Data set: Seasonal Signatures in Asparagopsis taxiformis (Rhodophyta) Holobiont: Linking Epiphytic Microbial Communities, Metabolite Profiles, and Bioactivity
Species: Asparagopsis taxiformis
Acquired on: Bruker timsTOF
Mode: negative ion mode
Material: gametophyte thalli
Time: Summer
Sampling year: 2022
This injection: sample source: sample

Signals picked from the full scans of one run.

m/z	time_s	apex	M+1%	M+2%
174.9927	9	1.4e3	-	-
306.8977	15	1.5e3	-	-
134.9236	21	1.2e3	-	-
211.0099	28	5.2e3	-	-
115.0402	28	4.2e3	-	-
206.9299	29	5.2e3	-	-
130.9987	29	4.6e3	-	-
131.0714	29	4.0e3	-	-
127.0032	29	2.8e3	-	-
234.9072	31	5.0e3	-	-
386.7361	31	4.5e3	-	-
392.7248	31	4.4e3	-	-
143.0352	31	4.4e3	-	-
292.7644	33	4.9e3	-	-
174.8810	33	4.2e3	-	-
101.0609	33	2.3e3	-	-
447.7729	35	3.8e3	-	-
236.9074	37	5.1e3	-	-
342.6761	37	5.1e3	-	-
238.9064	37	4.2e3	-	-
159.0153	37	2.5e3	-	-
154.8901	37	1.6e3	-	-
132.9821	38	5.1e3	-	-
312.8232	38	5.1e3	-	-
394.6570	38	3.9e3	-	-
400.6635	38	2.4e3	-	-
469.5804	38	2.2e3	-	-
255.2334	38	1.7e3	-	-
388.6632	40	3.9e3	-	-
374.9929	40	3.6e3	-	-
448.6498	40	3.3e3	-	-
515.5681	40	3.2e3	-	-
517.5665	40	2.8e3	-	-
574.5866	40	1.5e3	-	-
436.6498	42	4.4e3	-	-
442.6435	42	3.2e3	-	-
220.9962	42	2.5e3	-	-
563.5547	44	3.7e3	-	-
439.6478	44	2.0e3	-	-
111.0454	47	1.9e3	-	-
260.8824	47	1.6e3	-	-
153.9160	48	2.3e3	-	-
444.6433	48	2.2e3	-	-
718.3147	48	1.1e3	-	-
306.8305	50	1.9e3	-	-
160.9217	52	1.2e3	-	-
234.9764	53	2.0e3	-	-
171.0661	53	1.4e3	-	-
236.9079	53	1.2e3	-	-
184.8833	54	2.7e3	-	-
442.6611	55	1.5e3	-	-
174.8805	57	1.7e3	-	-
190.9189	57	1.7e3	-	-
284.8227	60	4.8e3	-	-
282.8255	60	2.2e3	-	-
334.7268	62	1.1e3	-	-
440.6631	64	2.1e3	-	-
111.0453	65	3.8e3	-	-
182.8855	69	2.3e3	-	-
260.8828	69	1.1e3	-	-
298.9014	70	1.3e3	-	-
256.8910	76	2.6e3	-	-
156.9433	77	2.3e3	-	-
116.9506	77	1.3e3	-	-
388.8338	78	1.3e3	-	-
142.9176	80	1.7e3	-	-
148.9463	83	3.2e3	-	-
330.7212	84	1.9e3	-	-
328.7232	85	3.2e3	-	-
326.7256	85	2.8e3	-	-
248.7561	85	1.2e3	-	-
250.7540	86	4.1e3	-	-
252.7519	86	4.0e3	-	-
234.9763	87	1.1e3	-	-
116.9507	94	1.6e3	-	-
388.8342	95	1.3e3	-	-
267.8207	97	1.5e3	-	-
198.9540	99	1.4e3	-	-
322.8628	104	1.9e3	-	-
192.8969	110	1.5e3	-	-
388.8343	113	1.4e3	-	-
198.9541	114	1.3e3	-	-
190.8986	114	1.3e3	-	-
206.9503	120	1.5e3	-	-
446.6732	120	1.1e3	-	-
264.9257	121	1.7e3	-	-
116.9507	124	1.4e3	-	-
204.8650	132	2.3e3	-	-
306.8300	132	1.5e3	-	-
194.9063	133	1.7e3	-	-
304.8320	138	1.5e3	-	-
228.9321	139	1.5e3	-	-
306.8294	141	1.7e3	-	-
202.8673	141	1.6e3	-	-
117.9287	141	1.5e3	-	-
234.9766	147	1.2e3	-	-
264.9256	151	1.3e3	-	-
120.9101	163	1.1e3	-	-
117.9287	165	1.1e3	-	-
228.8129	167	1.5e3	-	-
288.8877	171	1.6e3	-	-
230.8116	172	1.2e3	-	-
194.9060	174	2.1e3	-	-
255.2333	182	1.6e3	-	-
160.9218	187	1.2e3	-	-
117.9287	189	1.4e3	-	-
264.9261	196	1.3e3	-	-
116.9507	203	1.2e3	-	-
312.9146	206	1.4e3	-	-
142.9176	212	1.3e3	-	-
252.8101	217	1.6e3	-	-
246.8171	218	4.4e3	-	-
222.9152	218	4.4e3	-	-
141.0170	220	3.7e3	-	-
288.8875	227	1.7e3	-	-
116.9505	228	1.2e3	-	-
262.9074	229	1.1e3	-	-
250.7538	230	1.8e3	-	-
252.7517	231	1.8e3	-	-
272.8228	233	4.6e3	-	-
276.8188	235	5.0e3	-	-
174.9927	235	1.5e3	-	-
162.9201	236	1.3e3	-	-
394.8511	239	2.2e3	-	-
117.9286	239	1.3e3	-	-
328.8797	240	2.7e3	-	-
420.6761	241	1.5e3	-	-
418.6783	243	2.0e3	-	-
162.9011	243	1.1e3	-	-
398.7558	244	1.6e3	-	-
292.8461	246	1.3e3	-	-
545.6231	247	1.5e3	-	-
543.6263	248	1.4e3	-	-
252.7521	248	1.2e3	-	-
117.9287	249	1.3e3	-	-
276.9374	250	1.6e3	-	-
312.8209	251	1.1e3	-	-
416.6804	253	1.4e3	-	-
420.1877	258	3.2e3	-	-
466.6646	258	1.7e3	-	-
464.6668	258	1.6e3	-	-
164.8996	262	1.1e3	-	-
100.9858	265	1.3e3	-	-
360.7367	266	1.4e3	-	-
290.7667	267	3.6e3	-	-
358.7389	268	1.8e3	-	-
296.7604	270	3.1e3	-	-
508.5888	270	2.2e3	-	-
434.8436	270	1.3e3	-	-
512.5851	270	1.2e3	-	-
284.7734	271	3.2e3	-	-
510.5871	271	2.6e3	-	-
506.5920	271	1.5e3	-	-
322.7580	272	2.5e3	-	-
320.7597	272	2.4e3	-	-
282.7758	274	3.4e3	-	-
440.6630	277	3.1e3	-	-
438.6645	277	2.6e3	-	-
395.8544	277	2.0e3	-	-
442.6610	277	2.0e3	-	-
100.9859	279	1.3e3	-	-
120.0217	281	3.6e3	-	-
366.7294	282	3.8e3	-	-
364.7315	282	3.5e3	-	-
302.8338	283	3.8e3	-	-
362.7339	283	1.5e3	-	-
520.6571	283	1.4e3	-	-
306.8293	284	3.9e3	-	-
151.0402	284	3.3e3	-	-
380.7452	284	2.0e3	-	-
312.8233	284	1.6e3	-	-
368.7275	284	1.5e3	-	-
424.6678	285	1.7e3	-	-
426.7509	285	1.6e3	-	-
522.6552	285	1.4e3	-	-
282.8267	287	3.2e3	-	-
378.7468	287	2.3e3	-	-
280.8282	288	5.0e3	-	-
248.9232	288	4.6e3	-	-
552.6481	288	4.2e3	-	-
278.8299	288	2.8e3	-	-
204.9331	288	1.5e3	-	-
330.7433	288	1.2e3	-	-
246.9256	289	4.7e3	-	-
586.6851	289	2.4e3	-	-
436.7701	289	1.7e3	-	-
584.6858	289	1.7e3	-	-
227.1291	290	1.7e3	-	-
588.6828	290	1.7e3	-	-
255.2335	292	1.2e3	-	-
253.1449	293	2.3e3	-	-
209.1552	293	2.2e3	-	-
184.8833	293	1.7e3	-	-
346.7788	293	1.5e3	-	-
372.7315	293	1.2e3	-	-
589.6143	294	1.6e3	-	-
116.8933	296	5.2e3	-	-
114.8957	296	4.0e3	-	-
593.6109	296	1.5e3	-	-
388.7447	296	1.4e3	-	-
290.8480	296	1.4e3	-	-
340.9037	297	5.2e3	-	-
344.8994	297	5.1e3	-	-
591.6124	297	2.3e3	-	-
206.9305	297	1.6e3	-	-
208.9282	297	1.4e3	-	-
298.8211	298	2.3e3	-	-
498.6867	298	1.6e3	-	-
226.8741	298	1.6e3	-	-
374.7284	298	1.6e3	-	-
169.1235	301	2.4e3	-	-
154.1238	303	3.2e3	-	-
162.9602	303	1.5e3	-	-
276.8193	303	1.4e3	-	-
428.8210	304	1.8e3	-	-
204.9135	306	2.0e3	-	-
472.7704	306	1.9e3	-	-
474.7692	306	1.6e3	-	-
424.6675	308	1.9e3	-	-
100.9857	308	1.7e3	-	-
436.7347	308	1.3e3	-	-
124.9245	309	2.6e3	-	-
358.7385	309	2.5e3	-	-
126.9221	309	2.5e3	-	-
299.0446	309	2.1e3	-	-
360.7363	311	2.1e3	-	-
422.6700	311	1.4e3	-	-
160.9222	311	1.1e3	-	-
335.0513	312	2.3e3	-	-
255.2333	312	1.1e3	-	-
204.9134	313	1.5e3	-	-
332.8373	313	1.3e3	-	-
229.1445	313	1.3e3	-	-
261.0597	315	2.8e3	-	-
292.8457	315	1.7e3	-	-
221.0672	316	2.5e3	-	-
142.9173	316	2.4e3	-	-
240.7520	316	1.6e3	-	-
516.6785	316	1.6e3	-	-
140.9193	317	2.1e3	-	-
348.7364	317	1.6e3	-	-
506.5742	318	3.6e3	-	-
500.5809	318	3.4e3	-	-
120.9096	318	2.6e3	-	-
250.7536	318	2.3e3	-	-
308.7594	318	2.1e3	-	-
369.6806	318	1.4e3	-	-
378.7294	320	4.1e3	-	-
376.7317	320	3.5e3	-	-
416.6801	320	3.3e3	-	-
458.6555	320	2.9e3	-	-
460.6552	320	2.0e3	-	-
224.8761	320	1.8e3	-	-
430.6956	320	1.5e3	-	-
602.5139	320	1.2e3	-	-
226.8336	321	4.5e3	-	-
460.5865	321	4.0e3	-	-
230.8310	321	3.9e3	-	-
458.5887	321	3.9e3	-	-
252.7519	321	2.4e3	-	-
418.6775	322	4.2e3	-	-
450.6429	322	3.2e3	-	-
274.8214	322	1.6e3	-	-
301.0528	322	1.2e3	-	-
448.6456	324	4.2e3	-	-
420.6752	324	2.8e3	-	-
432.6939	324	2.2e3	-	-
434.6913	324	1.8e3	-	-
346.7383	324	1.4e3	-	-
414.6829	324	1.3e3	-	-
258.8439	324	1.2e3	-	-
492.6618	325	5.2e3	-	-
332.8272	325	4.7e3	-	-
440.1821	325	4.1e3	-	-
490.6632	325	4.1e3	-	-
494.6591	325	3.7e3	-	-
500.1244	325	3.2e3	-	-
334.8238	325	2.8e3	-	-
478.7461	325	2.7e3	-	-
333.2105	325	2.4e3	-	-
476.7484	325	1.9e3	-	-
480.7436	325	1.7e3	-	-
480.1749	325	1.4e3	-	-
498.1264	326	3.6e3	-	-
330.8297	326	2.5e3	-	-
446.6476	326	2.4e3	-	-
310.7575	326	1.8e3	-	-
388.6855	326	1.4e3	-	-
596.6864	328	5.0e3	-	-
220.1468	328	3.3e3	-	-
678.6111	328	2.7e3	-	-
680.6091	328	2.5e3	-	-
390.6840	328	1.9e3	-	-
436.6891	328	1.3e3	-	-
600.6829	329	5.2e3	-	-
266.8298	329	4.2e3	-	-
315.1584	329	4.1e3	-	-
270.8262	329	4.1e3	-	-
392.7270	329	3.6e3	-	-
396.7229	329	3.4e3	-	-
612.5647	329	3.0e3	-	-
486.6694	329	2.9e3	-	-
610.5682	329	2.3e3	-	-
614.5631	329	2.0e3	-	-
202.0512	331	2.8e3	-	-
642.5091	331	2.2e3	-	-
520.6698	331	1.5e3	-	-
478.7189	332	1.8e3	-	-
309.1713	333	4.8e3	-	-
488.5980	333	4.8e3	-	-
498.5887	333	3.6e3	-	-
412.6677	333	2.6e3	-	-
518.7509	333	1.4e3	-	-
454.6605	335	2.0e3	-	-
144.9648	335	1.6e3	-	-
566.6783	335	1.4e3	-	-
570.6893	336	2.7e3	-	-
452.6621	336	2.6e3	-	-
118.9117	336	2.4e3	-	-
522.7604	336	1.8e3	-	-
522.6685	336	1.8e3	-	-
450.6644	336	1.7e3	-	-
255.2328	336	1.4e3	-	-
392.6823	336	1.3e3	-	-
673.5031	336	1.3e3	-	-
671.5037	337	2.5e3	-	-
568.6915	337	1.9e3	-	-
568.6773	337	1.7e3	-	-
476.7220	337	1.6e3	-	-
442.6781	337	1.6e3	-	-
357.9935	338	4.2e3	-	-
359.9918	339	4.5e3	-	-
282.8435	339	2.2e3	-	-
572.6878	339	2.1e3	-	-
496.7289	340	5.1e3	-	-
492.7345	340	1.9e3	-	-
544.6348	340	1.3e3	-	-
524.6683	340	1.1e3	-	-
402.6657	341	5.3e3	-	-
398.6695	341	4.8e3	-	-
494.6334	341	4.6e3	-	-
494.7317	341	4.4e3	-	-
418.7146	341	3.9e3	-	-
478.7362	341	3.1e3	-	-
502.6383	341	3.0e3	-	-
420.7125	341	2.7e3	-	-
416.7164	341	2.5e3	-	-
498.7265	341	2.3e3	-	-
376.7090	341	2.3e3	-	-
498.6051	341	1.8e3	-	-
492.6329	341	1.7e3	-	-
632.6460	341	1.4e3	-	-
546.6306	341	1.3e3	-	-
195.1393	342	3.2e3	-	-
239.1292	342	3.1e3	-	-
480.7342	342	2.9e3	-	-
444.6395	342	2.4e3	-	-
413.8498	342	2.0e3	-	-
464.7194	342	1.9e3	-	-
252.0881	342	1.8e3	-	-
442.6423	342	1.8e3	-	-
500.6035	342	1.7e3	-	-
446.6396	342	1.6e3	-	-
466.7186	342	1.5e3	-	-
496.6888	343	2.9e3	-	-
588.6645	343	1.6e3	-	-
532.5720	345	4.8e3	-	-
530.5736	345	4.4e3	-	-
320.9632	345	3.3e3	-	-
528.5758	345	2.5e3	-	-
534.5701	345	2.2e3	-	-
422.7097	345	1.6e3	-	-
634.6450	345	1.3e3	-	-
458.6560	346	3.8e3	-	-
460.6547	346	3.5e3	-	-
404.7440	346	1.9e3	-	-
424.7078	346	1.7e3	-	-
588.5973	346	1.5e3	-	-
528.6788	347	3.8e3	-	-
676.6316	347	3.8e3	-	-
678.6298	347	3.4e3	-	-
397.8181	347	3.4e3	-	-
526.6805	347	2.9e3	-	-
530.6767	347	2.6e3	-	-
510.6683	347	2.5e3	-	-
512.6655	347	2.3e3	-	-
674.6344	347	1.9e3	-	-
430.7428	347	1.8e3	-	-
680.6281	347	1.7e3	-	-
626.5804	348	4.2e3	-	-
472.6538	348	4.1e3	-	-
628.5794	348	3.0e3	-	-
624.6513	348	1.9e3	-	-
398.8101	348	1.2e3	-	-
464.6629	349	4.9e3	-	-
624.5832	349	3.4e3	-	-
616.5930	349	2.4e3	-	-
626.6472	349	2.1e3	-	-
182.9889	349	1.7e3	-	-
290.8480	349	1.3e3	-	-
